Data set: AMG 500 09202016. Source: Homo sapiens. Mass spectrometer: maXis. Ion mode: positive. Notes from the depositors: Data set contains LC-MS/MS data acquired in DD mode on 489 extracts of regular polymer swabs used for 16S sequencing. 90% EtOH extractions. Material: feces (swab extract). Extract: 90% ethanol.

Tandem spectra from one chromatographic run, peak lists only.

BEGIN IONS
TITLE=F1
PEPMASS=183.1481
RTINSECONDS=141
85.065 9
113.962 48
131.973 37
133.955 13
141.957 48
147.969 13
148.974 8
155.975 8
156.138 94
159.971 100
172.965 11
177.979 17
180.116 9
183.151 58
END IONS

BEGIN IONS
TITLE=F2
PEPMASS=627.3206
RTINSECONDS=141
133.086 1
183.095 1
225.159 1
319.142 1
349.185 1
363.166 1
368.077 1
569.312 10
570.311 2
571.970 1
624.346 1
625.274 1
625.321 2
627.320 100
END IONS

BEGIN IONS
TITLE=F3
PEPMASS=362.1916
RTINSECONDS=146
80.055 9
87.044 5
89.058 62
99.042 3
102.066 10
107.066 3
111.071 4
124.081 6
133.084 39
146.091 6
177.111 13
359.683 9
360.181 6
362.191 100
END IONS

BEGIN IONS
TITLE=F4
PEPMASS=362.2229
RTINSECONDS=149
80.053 22
87.043 45
89.060 86
95.075 14
102.066 33
124.083 17
133.086 100
135.071 14
142.093 28
155.094 22
185.115 13
189.080 18
217.098 16
313.017 13
END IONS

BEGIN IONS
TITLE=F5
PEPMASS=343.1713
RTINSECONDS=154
140.070 2
149.089 2
158.121 2
163.075 3
169.192 2
238.120 2
290.173 2
291.196 2
297.117 4
320.093 2
327.167 2
341.147 12
341.197 5
343.171 100
END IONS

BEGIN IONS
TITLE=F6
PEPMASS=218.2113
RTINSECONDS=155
84.080 5
123.092 5
143.013 7
155.044 6
172.145 8
174.185 7
181.068 9
187.116 4
188.972 7
199.186 14
200.053 9
218.208 100
END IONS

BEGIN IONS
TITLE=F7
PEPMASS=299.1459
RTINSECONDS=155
86.096 17
101.064 11
131.049 9
135.090 11
142.118 12
145.019 9
178.128 12
184.134 14
213.053 10
222.182 8
225.120 9
243.175 12
250.073 10
299.146 100
END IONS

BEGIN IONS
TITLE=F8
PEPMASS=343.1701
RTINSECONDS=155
78.015 5
105.033 7
110.069 3
116.069 6
195.055 3
217.968 3
221.111 3
224.074 3
297.187 3
341.115 4
341.154 11
341.191 5
341.224 4
343.169 100
END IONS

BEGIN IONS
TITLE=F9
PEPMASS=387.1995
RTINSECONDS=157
89.057 4
100.074 3
137.104 3
138.109 3
139.118 7
156.102 3
158.083 3
199.141 3
200.129 3
227.137 6
298.124 3
385.180 5
385.221 4
387.197 100
END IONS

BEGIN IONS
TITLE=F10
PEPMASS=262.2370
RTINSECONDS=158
128.054 8
128.954 6
131.063 6
135.117 6
146.114 7
177.077 8
191.117 5
200.203 23
201.204 4
205.073 7
221.132 5
233.205 6
253.136 4
262.238 100
END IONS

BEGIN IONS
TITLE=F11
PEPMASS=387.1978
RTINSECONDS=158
89.060 4
123.087 3
130.064 4
137.103 5
138.114 5
146.056 3
205.134 4
267.082 3
339.652 4
385.138 4
385.177 7
385.223 6
385.338 4
387.196 100
END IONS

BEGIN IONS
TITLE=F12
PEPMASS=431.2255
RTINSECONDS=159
80.052 3
89.058 15
90.061 2
102.068 3
107.071 2
124.079 3
131.083 2
133.086 9
144.078 2
146.094 4
166.095 2
429.218 3
429.249 4
431.225 100
END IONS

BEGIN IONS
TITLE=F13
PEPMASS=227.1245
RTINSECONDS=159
107.084 15
123.117 7
136.096 9
147.113 9
149.059 8
163.074 9
181.956 11
191.145 13
194.136 9
203.878 10
204.128 10
227.126 100
END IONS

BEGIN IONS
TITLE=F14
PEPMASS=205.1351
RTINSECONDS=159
83.071 8
87.043 100
108.117 8
114.972 12
151.067 7
178.115 16
181.952 5
191.819 9
196.128 12
END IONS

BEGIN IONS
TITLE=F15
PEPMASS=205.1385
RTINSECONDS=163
87.043 100
87.087 4
90.948 10
105.033 10
119.057 5
119.951 9
120.082 9
130.083 9
173.979 5
187.078 4
END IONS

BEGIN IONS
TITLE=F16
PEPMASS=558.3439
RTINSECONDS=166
89.058 13
125.097 5
126.093 5
133.084 19
177.110 9
185.123 5
197.117 8
215.125 100
216.129 13
303.176 13
435.258 8
523.307 41
541.322 13
558.340 11
END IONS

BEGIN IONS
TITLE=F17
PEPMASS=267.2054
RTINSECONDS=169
121.063 3
123.088 5
124.097 4
135.057 4
145.072 3
151.123 6
155.151 3
165.056 2
166.014 3
168.089 17
181.100 5
182.095 3
205.127 3
267.205 100
END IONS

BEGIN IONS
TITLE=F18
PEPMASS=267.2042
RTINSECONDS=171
123.089 11
130.067 6
135.091 7
150.080 5
165.096 9
168.085 15
169.091 5
181.096 7
194.155 7
196.065 6
224.087 8
243.942 7
248.180 6
267.205 100
END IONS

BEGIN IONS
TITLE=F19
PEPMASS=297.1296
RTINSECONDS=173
79.054 7
87.040 9
95.086 15
139.095 10
153.116 8
153.137 10
175.112 8
177.135 8
237.110 30
257.247 7
263.032 9
278.213 10
295.152 42
297.134 100
END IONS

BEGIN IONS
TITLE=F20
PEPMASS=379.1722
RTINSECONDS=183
79.054 12
93.071 22
99.079 11
119.083 12
121.102 39
177.126 11
181.160 11
185.120 11
237.150 19
241.145 18
259.124 19
319.153 59
321.178 14
379.173 100
END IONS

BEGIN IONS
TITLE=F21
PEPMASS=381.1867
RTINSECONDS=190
81.068 9
121.097 12
165.087 10
177.091 8
195.109 16
267.124 8
319.148 16
321.166 18
323.153 12
363.303 12
379.176 23
379.246 15
379.290 12
381.188 100
END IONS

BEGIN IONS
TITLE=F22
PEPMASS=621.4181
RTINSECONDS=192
105.068 2
133.086 3
145.099 2
175.036 1
177.112 2
215.129 2
293.224 2
295.225 2
605.349 2
618.401 2
619.284 2
619.348 5
619.399 18
621.417 100
END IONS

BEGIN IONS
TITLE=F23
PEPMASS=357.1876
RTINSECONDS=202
81.070 4
99.078 4
100.085 6
109.103 6
148.111 4
158.096 4
159.114 8
174.092 5
177.160 4
182.089 5
225.096 5
337.274 4
355.250 8
357.188 100
END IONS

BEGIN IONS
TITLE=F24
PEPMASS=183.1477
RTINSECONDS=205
144.970 10
154.963 11
154.991 7
155.125 8
156.137 100
159.955 15
159.973 13
END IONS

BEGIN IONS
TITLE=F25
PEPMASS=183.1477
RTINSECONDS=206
79.053 5
95.084 3
112.019 10
119.000 7
123.117 7
143.957 6
156.139 100
157.141 17
165.123 8
176.987 6
183.149 82
END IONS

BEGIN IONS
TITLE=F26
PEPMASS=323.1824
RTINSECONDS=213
83.087 16
119.082 13
138.102 13
145.103 21
161.103 12
163.146 17
164.111 12
166.062 14
179.142 15
197.133 12
261.223 14
269.117 14
321.242 16
323.178 100
END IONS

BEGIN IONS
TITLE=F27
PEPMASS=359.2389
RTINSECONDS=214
79.052 7
107.079 6
147.082 5
163.152 7
165.160 5
175.124 7
197.094 6
200.200 5
278.228 5
295.237 6
323.231 6
357.146 38
357.265 5
359.238 100
END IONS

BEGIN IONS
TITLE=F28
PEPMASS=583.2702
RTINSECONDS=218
91.054 6
117.071 10
131.083 6
145.098 6
147.117 5
201.163 11
401.228 8
403.201 6
461.265 6
521.269 8
523.249 13
524.259 7
581.294 90
583.272 100
END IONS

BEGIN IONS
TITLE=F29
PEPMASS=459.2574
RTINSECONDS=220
79.054 6
89.041 7
133.085 13
135.116 8
145.104 6
180.126 5
180.999 5
217.154 6
230.219 5
279.194 5
423.163 6
440.159 6
457.273 12
459.256 100
END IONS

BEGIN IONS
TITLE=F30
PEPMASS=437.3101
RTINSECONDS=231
81.068 3
89.058 5
95.086 3
107.082 2
121.101 2
177.166 3
199.168 100
200.172 13
379.208 4
435.228 2
END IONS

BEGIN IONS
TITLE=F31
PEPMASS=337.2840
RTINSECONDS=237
87.042 2
89.064 2
119.065 1
123.091 2
124.096 3
133.089 1
137.106 3
165.099 2
195.122 2
199.168 7
232.212 1
251.248 27
252.252 2
337.284 100
END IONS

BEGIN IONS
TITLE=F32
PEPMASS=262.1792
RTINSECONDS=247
81.068 9
188.106 14
199.012 9
200.101 9
214.122 17
215.182 9
216.140 10
223.065 12
228.137 11
229.146 54
230.147 12
244.169 88
245.172 22
262.180 100
END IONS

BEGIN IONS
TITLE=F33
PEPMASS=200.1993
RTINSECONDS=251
87.895 5
109.100 6
183.148 2
186.092 12
200.199 100
END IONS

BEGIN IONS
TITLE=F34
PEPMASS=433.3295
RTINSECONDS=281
119.084 10
145.099 9
147.116 15
159.116 8
161.131 29
173.133 11
255.210 92
256.214 11
273.219 92
274.222 14
357.276 10
415.319 83
416.321 20
433.331 100
END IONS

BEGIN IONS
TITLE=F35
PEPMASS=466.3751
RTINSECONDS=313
227.201 3
255.231 100
256.235 17
END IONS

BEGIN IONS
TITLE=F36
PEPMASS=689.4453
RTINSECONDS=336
275.108 1
283.263 2
284.264 2
285.269 1
363.163 1
407.186 4
408.190 1
433.204 1
451.214 2
631.438 5
632.436 1
645.418 1
686.465 1
689.445 100
END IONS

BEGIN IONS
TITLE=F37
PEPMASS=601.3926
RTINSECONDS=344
261.128 1
275.109 1
283.264 1
284.269 1
311.294 1
319.137 3
345.149 1
363.162 5
364.168 1
425.291 1
543.387 7
544.387 1
557.362 1
601.392 100
END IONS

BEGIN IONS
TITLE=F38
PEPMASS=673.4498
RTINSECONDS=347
131.084 1
171.137 2
172.141 1
199.169 2
200.171 1
227.198 1
475.245 1
501.301 1
529.333 1
613.434 1
670.506 1
671.436 13
673.450 100
END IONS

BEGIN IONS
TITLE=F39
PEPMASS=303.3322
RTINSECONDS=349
79.071 26
81.050 100
81.087 41
83.102 50
95.105 51
105.091 17
119.111 24
121.089 19
121.128 28
123.105 21
131.111 25
133.130 21
135.144 19
303.333 49
END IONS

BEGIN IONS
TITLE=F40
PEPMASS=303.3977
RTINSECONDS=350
79.088 25
81.067 100
81.104 59
83.083 21
83.119 37
91.093 35
93.108 21
95.126 41
105.114 33
119.134 33
121.152 31
123.132 24
131.140 24
133.157 21
END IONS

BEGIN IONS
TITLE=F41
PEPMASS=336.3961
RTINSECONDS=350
109.148 3
150.156 10
152.173 5
194.163 9
195.172 16
224.223 86
225.227 8
336.397 100
END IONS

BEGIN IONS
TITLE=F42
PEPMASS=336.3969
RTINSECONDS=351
119.136 2
150.155 10
152.172 5
164.177 2
194.163 8
195.171 10
224.223 88
225.227 11
336.396 100
END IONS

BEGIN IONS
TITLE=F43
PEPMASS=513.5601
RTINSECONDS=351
89.097 1
95.125 1
133.141 1
217.198 1
257.214 1
275.226 11
276.233 1
455.530 3
456.531 1
511.603 1
513.559 100
END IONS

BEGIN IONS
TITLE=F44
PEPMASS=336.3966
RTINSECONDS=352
81.103 2
136.171 2
150.154 13
151.160 4
152.171 6
164.175 2
194.165 4
195.170 10
224.224 95
225.227 12
226.227 2
336.396 100
END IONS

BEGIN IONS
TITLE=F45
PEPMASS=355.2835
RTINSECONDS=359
81.070 7
95.047 72
95.088 5
107.087 6
109.099 11
113.059 67
123.118 7
236.243 6
237.230 6
277.253 100
278.257 18
295.264 90
295.359 6
296.273 8
END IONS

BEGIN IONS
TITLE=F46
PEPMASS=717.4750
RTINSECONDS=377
171.138 2
275.104 1
311.297 2
312.297 2
319.135 2
363.161 1
433.206 1
489.263 3
490.276 1
545.342 1
659.473 1
660.478 1
715.459 6
717.476 100
END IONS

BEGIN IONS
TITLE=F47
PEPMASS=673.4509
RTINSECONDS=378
117.090 1
275.110 1
305.156 1
311.294 1
312.296 1
319.136 1
363.162 6
364.166 1
389.178 1
407.188 2
408.192 1
615.444 7
616.447 2
673.451 100
END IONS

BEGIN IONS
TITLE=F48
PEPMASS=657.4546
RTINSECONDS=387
171.138 1
172.140 1
227.199 1
228.203 1
311.294 4
312.298 2
457.276 1
485.308 1
513.340 1
654.504 1
657.455 100
END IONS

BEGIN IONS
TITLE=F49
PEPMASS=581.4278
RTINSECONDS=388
103.037 3
275.109 6
311.293 100
312.298 20
313.302 2
319.136 23
527.393 12
528.397 2
END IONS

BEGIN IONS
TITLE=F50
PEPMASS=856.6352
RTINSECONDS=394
95.085 3
171.137 91
172.141 9
199.169 62
200.172 10
227.200 64
228.202 8
255.231 100
256.234 15
633.381 3
839.607 3
853.670 10
854.683 4
856.636 99
END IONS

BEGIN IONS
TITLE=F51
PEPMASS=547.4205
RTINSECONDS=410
81.070 3
127.112 3
171.137 99
172.140 4
227.199 100
228.202 14
311.296 7
END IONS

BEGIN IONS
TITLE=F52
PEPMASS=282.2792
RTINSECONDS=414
81.068 7
93.069 7
131.069 9
137.127 8
151.140 9
154.157 6
213.176 7
245.228 4
264.266 11
282.279 100
END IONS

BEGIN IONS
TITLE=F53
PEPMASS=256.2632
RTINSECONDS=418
84.079 10
95.047 13
95.085 15
238.233 10
256.263 100
END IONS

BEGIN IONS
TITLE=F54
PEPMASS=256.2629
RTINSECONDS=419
81.072 12
83.084 9
84.080 4
85.100 7
97.101 15
256.263 100
END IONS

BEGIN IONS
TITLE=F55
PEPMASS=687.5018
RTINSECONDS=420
685.487 100
687.501 68
END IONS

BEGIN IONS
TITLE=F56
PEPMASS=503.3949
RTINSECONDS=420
171.137 72
172.139 8
227.200 100
228.201 12
229.205 3
311.292 7
END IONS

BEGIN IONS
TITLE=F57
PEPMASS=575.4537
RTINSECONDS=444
95.084 2
171.138 99
172.140 11
199.170 18
200.169 3
227.199 12
228.200 2
255.232 100
256.234 15
257.245 2
END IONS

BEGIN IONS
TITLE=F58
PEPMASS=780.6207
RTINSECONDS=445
117.090 2
171.136 9
172.141 1
175.134 1
199.168 1
227.201 46
228.204 4
255.235 3
283.264 14
284.265 3
776.529 1
777.510 1
780.623 100
END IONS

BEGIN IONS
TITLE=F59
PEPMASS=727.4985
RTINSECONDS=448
95.085 1
227.198 4
309.275 1
319.134 2
413.245 1
443.297 2
457.282 2
473.277 2
501.303 21
502.309 4
503.312 1
527.328 1
725.521 1
727.497 100
END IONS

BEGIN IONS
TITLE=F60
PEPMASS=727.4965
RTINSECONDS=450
83.085 3
227.198 3
228.203 3
283.257 2
309.275 4
311.292 3
369.222 2
381.269 2
413.254 4
427.433 4
501.306 7
529.336 2
724.548 3
727.498 100
END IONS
